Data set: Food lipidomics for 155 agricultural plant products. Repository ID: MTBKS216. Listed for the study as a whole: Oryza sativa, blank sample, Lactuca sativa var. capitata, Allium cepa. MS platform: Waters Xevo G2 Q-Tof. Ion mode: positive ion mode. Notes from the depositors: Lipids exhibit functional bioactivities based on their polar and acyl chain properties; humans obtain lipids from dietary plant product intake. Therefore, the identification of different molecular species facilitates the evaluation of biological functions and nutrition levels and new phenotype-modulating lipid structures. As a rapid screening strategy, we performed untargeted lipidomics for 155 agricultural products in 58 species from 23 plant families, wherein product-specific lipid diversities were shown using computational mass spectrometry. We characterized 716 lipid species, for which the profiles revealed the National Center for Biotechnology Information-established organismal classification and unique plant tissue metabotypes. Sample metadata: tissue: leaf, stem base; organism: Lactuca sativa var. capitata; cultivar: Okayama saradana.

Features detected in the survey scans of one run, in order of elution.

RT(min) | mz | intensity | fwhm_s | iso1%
8.34 | 695.4687 | 5.4e2 | 4 | -
8.34 | 1034.8910 | 4.2e2 | 6 | -
8.35 | 813.5629 | 7.2e2 | 6 | -
8.35 | 190.9559 | 7.0e2 | 10 | -
8.35 | 756.5232 | 5.7e2 | 8 | -
8.35 | 877.8413 | 4.8e2 | 5 | -
8.36 | 714.4946 | 1.2e3 | 6 | -
8.36 | 796.7293 | 8.0e2 | 9 | 64
8.36 | 993.8419 | 7.1e2 | 7 | -
8.36 | 894.5482 | 5.4e2 | 6 | -
8.36 | 781.5578 | 3.7e2 | 4 | -
8.37 | 188.9583 | 8.4e2 | 11 | -
8.37 | 967.8372 | 4.6e2 | 3 | 68
8.37 | 927.8260 | 4.2e2 | 2 | -
8.37 | 750.6431 | 4.0e2 | 2 | -
8.37 | 876.8229 | 6.8e2 | 3 | -
8.37 | 169.1321 | 5.0e2 | 2 | -
8.37 | 785.5664 | 4.9e2 | 11 | -
8.37 | 241.2080 | 3.9e2 | 8 | -
8.38 | 149.0222 | 8.8e2 | 7 | -
8.38 | 873.5879 | 6.0e2 | 5 | -
8.38 | 889.5418 | 5.5e2 | 3 | 150
8.38 | 876.8387 | 5.5e2 | 7 | -
8.38 | 872.7595 | 5.1e2 | 1 | -
8.38 | 688.4920 | 4.4e2 | 3 | -
8.38 | 759.5690 | 3.8e2 | 3 | -
8.38 | 207.1595 | 3.4e2 | 4 | -
8.38 | 591.5956 | 3.1e2 | 2 | -
8.38 | 823.7546 | 1.2e3 | 4 | -
8.38 | 535.4297 | 5.2e2 | 5 | -
8.39 | 129.1028 | 5.3e2 | 4 | -
8.39 | 322.2647 | 5.1e2 | 3 | -
8.39 | 633.6387 | 3.0e2 | 3 | -
8.39 | 966.8253 | 5.5e2 | 3 | -
8.39 | 392.2838 | 5.0e2 | 8 | -
8.39 | 756.5502 | 4.6e2 | 5 | -
8.39 | 977.8483 | 4.4e2 | 2 | -
8.39 | 449.3405 | 3.2e2 | 5 | -
8.39 | 704.6318 | 3.1e2 | 2 | -
8.40 | 926.8106 | 1.1e3 | 10 | -
8.40 | 590.5949 | 9.3e2 | 5 | -
8.40 | 712.4994 | 6.9e2 | 2 | -
8.40 | 890.5425 | 4.9e2 | 6 | 63
8.40 | 392.2910 | 3.9e2 | 6 | -
8.40 | 939.8007 | 3.5e2 | 2 | -
8.40 | 966.8630 | 3.2e2 | 5 | -
8.40 | 690.5058 | 1.5e3 | 10 | -
8.40 | 170.1300 | 1.1e3 | 12 | -
8.40 | 695.4470 | 4.7e2 | 2 | -
8.40 | 697.4899 | 4.5e2 | 4 | -
8.40 | 889.5505 | 4.4e2 | 3 | 149
8.41 | 149.0258 | 6.6e2 | 3 | -
8.41 | 895.5636 | 3.8e2 | 2 | -
8.41 | 979.8365 | 3.3e2 | 2 | -
8.41 | 575.5002 | 4.8e2 | 2 | -
8.41 | 1086.6968 | 4.7e2 | 1 | -
8.41 | 691.5232 | 4.5e2 | 4 | -
8.41 | 118.0860 | 3.8e2 | 8 | -
8.41 | 653.5819 | 3.4e2 | 5 | -
8.41 | 887.7746 | 7.4e2 | 2 | -
8.41 | 1203.3231 | 5.7e2 | 2 | -
8.41 | 691.4941 | 3.3e2 | 5 | -
8.41 | 1034.8633 | 3.3e2 | 7 | -
8.41 | 712.4607 | 3.3e2 | 2 | -
8.42 | 749.6227 | 1.0e3 | 6 | -
8.42 | 907.5091 | 5.5e2 | 1 | -
8.42 | 1085.7370 | 6.5e2 | 5 | 36
8.42 | 1205.3471 | 4.0e2 | 5 | 56
8.43 | 188.9594 | 8.3e2 | 7 | -
8.43 | 898.7992 | 1.3e3 | 1 | -
8.43 | 1035.8847 | 1.2e3 | 6 | -
8.43 | 823.7604 | 8.2e2 | 4 | 62
8.43 | 766.6456 | 4.3e2 | 4 | -
8.44 | 1036.8927 | 1.4e3 | 5 | -
8.44 | 750.6262 | 8.1e2 | 3 | -
8.44 | 835.7374 | 3.8e2 | 2 | -
8.44 | 940.8575 | 2.9e2 | 2 | -
8.44 | 712.4910 | 7.1e2 | 2 | -
8.44 | 886.7889 | 6.7e2 | 3 | 62
8.44 | 972.8661 | 6.5e2 | 4 | 51
8.44 | 984.8446 | 4.9e2 | 5 | -
8.44 | 1065.9150 | 4.0e2 | 2 | -
8.44 | 1083.7095 | 3.4e2 | 2 | -
8.45 | 927.8139 | 8.6e2 | 3 | -
8.45 | 977.8245 | 7.6e2 | 3 | -
8.45 | 976.8221 | 6.8e2 | 3 | -
8.45 | 1204.3317 | 4.9e2 | 3 | -
8.45 | 139.1224 | 4.8e2 | 1 | -
8.45 | 111.0931 | 4.2e2 | 3 | -
8.45 | 811.7462 | 9.6e2 | 1 | -
8.45 | 890.7936 | 7.2e2 | 2 | -
8.45 | 774.7257 | 5.0e2 | 1 | -
8.45 | 716.5151 | 4.8e2 | 2 | -
8.45 | 759.5756 | 3.1e2 | 4 | -
8.45 | 535.4403 | 3.1e2 | 5 | -
8.45 | 1037.9011 | 6.5e2 | 6 | -
8.45 | 1204.3549 | 3.8e2 | 4 | -
8.45 | 823.7819 | 3.6e2 | 4 | -
8.46 | 1036.8746 | 7.6e2 | 2 | -
8.46 | 1064.8988 | 3.8e2 | 2 | -
8.46 | 114.0910 | 3.8e2 | 6 | -
8.46 | 716.5297 | 3.6e2 | 3 | -
8.46 | 1035.8526 | 3.5e2 | 2 | -
8.46 | 836.7582 | 2.9e2 | 3 | -
8.46 | 170.1313 | 7.8e2 | 2 | -
8.46 | 758.5728 | 7.6e2 | 4 | -
8.46 | 926.8442 | 6.3e2 | 3 | -
8.46 | 783.5701 | 3.5e2 | 6 | -
8.47 | 782.5536 | 6.4e2 | 2 | -
8.47 | 775.7236 | 3.5e2 | 4 | -
8.47 | 125.1086 | 3.2e2 | 7 | -
8.47 | 893.5518 | 6.5e2 | 5 | -
8.47 | 854.7434 | 6.3e2 | 2 | -
8.47 | 695.4544 | 6.1e2 | 2 | -
8.47 | 853.7163 | 5.6e2 | 4 | -
8.47 | 808.5281 | 3.9e2 | 3 | -
8.47 | 1022.8912 | 3.5e2 | 4 | -
8.48 | 690.5123 | 8.3e2 | 4 | -
8.48 | 808.7507 | 3.0e2 | 4 | -
8.48 | 912.8134 | 3.0e2 | 3 | -
8.49 | 780.5564 | 4.6e2 | 6 | 63
8.49 | 869.6936 | 4.5e2 | 5 | 52
8.49 | 951.8161 | 3.9e2 | 4 | -
8.49 | 927.7976 | 3.6e2 | 3 | -
8.49 | 756.5667 | 3.4e2 | 3 | -
8.50 | 808.7867 | 5.6e2 | 3 | -
8.50 | 808.5392 | 3.4e2 | 3 | -
8.51 | 782.7613 | 3.0e2 | 3 | -
8.51 | 891.8102 | 8.7e2 | 5 | -
8.51 | 659.6546 | 6.2e2 | 2 | -
8.51 | 836.7825 | 4.1e2 | 4 | -
8.51 | 992.8465 | 4.1e2 | 2 | -
8.51 | 990.8501 | 3.9e2 | 1 | -
8.51 | 538.4490 | 3.5e2 | 5 | -
8.52 | 810.7526 | 1.0e3 | 8 | -
8.52 | 149.0227 | 8.8e2 | 6 | -
8.52 | 690.4976 | 8.3e2 | 3 | -
8.52 | 545.5087 | 6.0e2 | 3 | -
8.52 | 645.6667 | 3.4e2 | 2 | -
8.52 | 924.8106 | 7.3e2 | 4 | -
8.52 | 762.7176 | 4.3e2 | 6 | -
8.53 | 915.8174 | 1.3e3 | 5 | -
8.53 | 916.8375 | 1.2e3 | 2 | -
8.53 | 879.7367 | 9.9e2 | 1 | -
8.53 | 147.9327 | 9.6e2 | 17 | -
8.53 | 880.7517 | 4.4e2 | 4 | -
8.53 | 852.7565 | 4.2e2 | 5 | -
8.53 | 404.7708 | 3.8e2 | 4 | -
8.53 | 111.0954 | 3.4e2 | 4 | -
8.53 | 984.8641 | 3.3e2 | 7 | -
8.54 | 658.6493 | 1.2e3 | 5 | -
8.54 | 950.8135 | 9.0e2 | 5 | 76
8.54 | 782.5721 | 4.9e2 | 3 | -
8.54 | 538.4392 | 3.5e2 | 5 | -
8.55 | 695.4704 | 4.7e2 | 9 | -
8.55 | 990.8831 | 3.5e2 | 4 | -
8.55 | 334.2687 | 3.4e2 | 5 | -
8.55 | 950.8203 | 6.6e2 | 5 | -
8.55 | 893.5349 | 6.0e2 | 8 | -
8.55 | 893.8045 | 3.8e2 | 3 | -
8.55 | 873.5572 | 3.3e2 | 3 | -
8.56 | 784.5403 | 5.9e2 | 7 | -
8.56 | 659.6305 | 4.6e2 | 2 | -
8.56 | 752.7421 | 4.0e2 | 4 | -
8.57 | 712.4853 | 7.8e2 | 9 | -
8.57 | 190.9565 | 6.6e2 | 18 | -
8.57 | 873.5827 | 5.8e2 | 5 | -
8.57 | 879.0501 | 4.2e2 | 3 | -
8.57 | 535.4373 | 4.1e2 | 5 | -
8.58 | 687.6184 | 3.3e2 | 4 | -
8.58 | 615.6133 | 7.7e2 | 4 | -
8.58 | 830.6941 | 6.7e2 | 2 | -
8.58 | 659.6596 | 4.5e2 | 4 | -
8.58 | 811.7552 | 3.2e2 | 2 | -
8.59 | 714.5096 | 1.5e3 | 9 | -
8.59 | 149.9250 | 9.3e2 | 3 | -
8.59 | 836.7710 | 8.7e2 | 3 | -
8.59 | 727.6771 | 7.0e2 | 3 | 73
8.59 | 167.0327 | 4.1e2 | 4 | -
8.59 | 925.8014 | 3.5e2 | 4 | -
8.59 | 834.7094 | 3.3e2 | 4 | -
8.59 | 687.6497 | 1.5e3 | 3 | -
8.59 | 905.7699 | 5.9e2 | 4 | 91
8.59 | 691.5084 | 4.5e2 | 10 | -
8.59 | 944.8003 | 4.2e2 | 4 | -
8.59 | 808.5456 | 3.0e2 | 3 | -
8.60 | 691.5149 | 5.0e2 | 5 | -
8.60 | 392.2909 | 4.9e2 | 7 | -
8.60 | 736.7178 | 3.4e2 | 4 | -
8.60 | 970.8440 | 3.0e2 | 2 | -
8.60 | 758.5693 | 9.1e2 | 6 | -
8.60 | 830.7103 | 7.2e2 | 3 | -
8.60 | 928.8209 | 4.0e2 | 3 | -
8.60 | 673.5988 | 3.0e2 | 3 | -
8.61 | 995.8637 | 1.0e3 | 4 | 59
8.61 | 905.7542 | 5.0e2 | 5 | -
8.61 | 833.7307 | 3.6e2 | 4 | -
8.61 | 760.5776 | 2.9e2 | 7 | -
8.62 | 941.8326 | 1.4e3 | 7 | -
8.62 | 1035.8882 | 5.8e2 | 4 | -
